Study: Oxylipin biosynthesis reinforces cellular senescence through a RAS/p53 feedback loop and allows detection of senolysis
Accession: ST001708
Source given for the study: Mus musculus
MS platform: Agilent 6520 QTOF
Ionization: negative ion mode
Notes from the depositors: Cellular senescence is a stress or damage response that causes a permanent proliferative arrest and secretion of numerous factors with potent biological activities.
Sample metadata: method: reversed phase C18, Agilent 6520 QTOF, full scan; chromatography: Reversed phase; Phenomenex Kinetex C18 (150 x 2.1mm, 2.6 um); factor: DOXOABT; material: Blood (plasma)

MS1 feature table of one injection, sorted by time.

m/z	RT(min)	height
892.722	30.26	2.2e3
581.477	30.26	2.1e3
806.646	30.26	2.1e3
826.632	30.26	2.0e3
1059.819	30.26	1.9e3
713.608	30.28	3.2e3
463.443	30.28	3.0e3
509.417	30.28	1.9e3
653.088	30.28	1.9e3
977.804	30.29	1.8e3
253.185	30.29	1.7e3
147.068	30.29	1.7e3
632.586	30.29	1.5e3
135.079	30.29	1.4e3
860.715	30.29	1.3e3
835.659	30.31	3.0e3
1137.742	30.31	2.9e3
823.652	30.31	2.8e3
907.731	30.31	2.8e3
837.650	30.31	2.7e3
425.338	30.31	2.6e3
961.754	30.31	2.6e3
1093.841	30.31	1.9e3
1039.769	30.31	1.7e3
1006.791	30.31	1.7e3
1117.860	30.31	1.6e3
565.518	30.33	3.2e3
679.599	30.33	2.7e3
989.798	30.33	2.3e3
991.804	30.33	2.3e3
368.359	30.33	2.0e3
618.567	30.33	1.6e3
111.078	30.34	3.1e3
139.107	30.34	2.9e3
829.666	30.34	2.1e3
84.014	30.34	1.8e3
720.372	30.34	1.6e3
874.699	30.36	2.8e3
1021.797	30.36	2.7e3
1035.784	30.36	2.7e3
